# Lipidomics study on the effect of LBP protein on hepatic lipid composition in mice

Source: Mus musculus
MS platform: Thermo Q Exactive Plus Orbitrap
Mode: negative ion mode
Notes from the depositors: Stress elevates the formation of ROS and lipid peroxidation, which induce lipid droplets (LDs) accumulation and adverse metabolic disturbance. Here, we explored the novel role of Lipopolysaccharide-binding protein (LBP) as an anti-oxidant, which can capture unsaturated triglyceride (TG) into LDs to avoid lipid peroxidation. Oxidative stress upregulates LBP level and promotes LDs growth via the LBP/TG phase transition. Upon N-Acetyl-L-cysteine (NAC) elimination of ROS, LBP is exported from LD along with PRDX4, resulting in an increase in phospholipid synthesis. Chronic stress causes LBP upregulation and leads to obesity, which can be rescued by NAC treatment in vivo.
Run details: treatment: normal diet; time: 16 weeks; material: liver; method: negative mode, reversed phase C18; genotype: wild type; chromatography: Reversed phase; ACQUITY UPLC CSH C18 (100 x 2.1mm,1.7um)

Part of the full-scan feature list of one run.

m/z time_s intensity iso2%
510.8780 585 7.5e4 -
504.8615 585 7.1e4 -
962.4643 585 7.0e4 -
436.8747 585 7.0e4 -
656.8814 585 5.9e4 -
488.8908 585 4.2e4 -
492.8954 585 3.8e4 -
498.8459 585 3.5e4 -
1030.4500 585 3.5e4 -
244.8863 585 3.2e4 -
514.8897 587 2.2e5 -
752.5197 587 2.0e5 -
968.4806 587 1.6e5 -
1452.8480 587 1.5e5 -
824.5406 587 1.4e5 -
508.8723 587 7.2e4 -
822.4784 587 7.1e4 -
1036.4672 587 6.9e4 -
786.5618 587 5.8e4 -
439.8855 587 5.7e4 -
572.8500 587 5.1e4 -
430.9253 587 4.9e4 -
566.8342 587 4.9e4 -
910.4490 587 4.7e4 -
604.8682 587 4.0e4 -
279.8548 587 3.9e4 -
718.8520 587 3.7e4 -
458.8775 587 3.6e4 -
392.8930 587 3.6e4 -
406.8779 587 3.2e4 -
906.5792 588 1.1e5 -
981.5655 588 9.9e4 -
288.9345 588 7.3e4 -
371.8985 588 5.0e4 -
666.8380 588 4.3e4 -
952.5446 590 2.2e5 -
598.5026 590 6.5e4 -
256.2343 590 3.2e4 -
1023.5350 591 1.7e5 -
210.9478 591 1.5e5 -
1020.5269 591 1.0e5 -
341.1064 591 8.0e4 -
390.9038 591 5.8e4 -
215.0236 591 4.7e4 -
864.6065 591 4.2e4 -
292.9847 591 3.4e4 -
1076.5305 592 2.2e5 -
219.6467 592 2.1e5 -
922.5729 592 1.8e5 -
842.5865 592 1.4e5 -
930.5495 592 1.3e5 -
301.5455 592 1.2e5 -
219.8976 592 1.2e5 -
1160.4928 592 1.2e5 -
962.5481 592 1.1e5 -
895.5776 592 9.2e4 -
1025.5220 592 8.8e4 -
228.7969 592 7.6e4 -
283.1531 592 4.4e4 -
214.0128 592 3.9e4 -
231.0856 592 3.2e4 -
1150.5343 594 2.1e5 28
1092.5050 594 1.6e5 -
1004.5338 594 1.5e5 57
1144.5180 594 1.5e5 -
214.9982 594 1.2e5 -
963.5584 594 1.2e5 -
1218.5208 594 1.0e5 -
1072.5181 594 8.9e4 -
702.5038 594 8.8e4 -
972.5899 594 7.9e4 -
1031.5436 594 7.6e4 -
402.8822 594 7.3e4 -
272.2294 594 6.9e4 -
1286.5075 594 6.6e4 -
858.5213 594 6.5e4 -
1228.4775 594 4.8e4 -
316.0341 594 4.7e4 -
275.1482 594 4.5e4 -
271.0053 594 4.2e4 -
443.8623 594 3.9e4 -
1212.5049 595 7.8e4 -
926.5138 595 4.6e4 -
1060.5547 595 4.5e4 -
255.1948 595 4.4e4 -
209.1164 595 3.4e4 -
295.1893 595 3.3e4 -
208.0633 595 3.2e4 -
926.4695 596 1.6e5 -
306.9353 596 1.3e5 -
435.8911 596 7.5e4 -
780.4671 596 7.4e4 -
248.8981 596 6.4e4 -
920.4524 596 5.5e4 -
205.0237 596 4.8e4 -
424.9084 596 3.9e4 -
219.8433 596 3.5e4 -
375.8754 596 3.3e4 -
238.8683 596 3.2e4 -
520.9065 598 2.3e5 -
788.5768 598 1.8e5 -
816.5121 598 1.8e5 -
888.4934 598 1.7e5 -
247.8078 598 1.5e5 -
956.4814 598 1.1e5 -
970.4952 598 7.2e4 -
390.8895 598 4.7e4 -
1038.4820 598 4.2e4 -
232.9129 598 3.5e4 -
211.8809 599 1.4e5 -
728.5199 599 1.3e5 -
276.7973 599 1.2e5 -
699.4743 599 1.1e5 -
442.8910 599 1.1e5 -
510.8783 599 1.0e5 -
262.8779 599 6.9e4 -
884.4986 599 6.7e4 -
249.8059 599 6.0e4 -
656.8814 599 5.9e4 -
404.8795 599 5.1e4 -
592.8330 599 4.8e4 -
576.8602 599 4.7e4 -
376.9011 599 4.1e4 -
223.0264 600 1.0e5 -
862.5553 600 9.2e4 -
928.5243 600 4.8e4 -
503.8783 600 4.7e4 -
257.2104 600 4.1e4 -
452.8453 600 3.8e4 -
498.9126 600 3.5e4 -
1118.4915 602 1.2e5 -
294.9512 602 9.7e4 -
509.4543 602 9.7e4 -
1060.4637 602 9.3e4 -
814.5914 602 8.2e4 -
388.8716 602 7.4e4 -
774.5401 602 7.3e4 -
239.0578 602 7.2e4 -
860.5366 602 6.8e4 -
313.0764 602 6.6e4 -
267.1418 602 4.2e4 -
227.1633 602 4.2e4 -
379.9191 602 3.3e4 -
908.5133 603 2.5e5 -
976.5010 603 2.1e5 -
904.5018 603 2.1e5 -
924.4854 603 1.5e5 -
215.0176 603 1.4e5 -
770.5248 603 1.3e5 -
992.4752 603 1.2e5 -
972.4893 603 1.1e5 -
830.5196 603 1.1e5 -
860.4634 603 1.0e5 -
838.5132 603 9.5e4 -
1045.4903 603 8.9e4 -
920.4888 603 8.1e4 -
901.5766 603 8.0e4 -
1113.4776 603 4.9e4 -
513.3396 603 4.6e4 -
395.8910 603 4.3e4 -
527.3556 603 3.4e4 -
223.0957 603 3.3e4 -
998.4998 605 1.3e5 -
911.5677 605 9.9e4 -
203.0584 605 9.4e4 -
298.9999 605 5.3e4 -
214.9487 605 4.9e4 -
930.5161 606 2.1e5 -
1076.5217 606 1.9e5 -
312.2241 606 6.1e4 -
527.3920 606 4.5e4 -
1070.5037 607 1.9e5 -
1018.4897 607 1.8e5 -
886.4775 607 1.8e5 -
361.1609 607 1.1e5 -
856.5348 609 2.5e5 -
918.5505 609 2.3e5 34
201.3994 609 1.9e5 -
889.5381 609 1.8e5 -
221.0227 609 1.8e5 -
986.5415 609 8.8e4 -
805.6632 610 2.4e5 -
750.5398 610 2.4e5 -
929.5897 610 1.6e5 -
928.5864 610 1.6e5 -
864.5282 610 1.3e5 -
344.1331 610 9.6e4 -
236.1034 610 9.2e4 -
995.4993 610 8.8e4 -
257.9370 610 8.3e4 -
271.1897 610 7.6e4 -
243.1947 610 6.3e4 -
241.0236 612 1.0e5 -
241.1063 612 9.3e4 -
202.0127 612 7.4e4 -
207.0492 612 6.4e4 -
299.2206 612 6.3e4 -
1664.1763 613 2.5e5 -
213.8976 613 2.0e5 -
239.9011 613 1.9e5 -
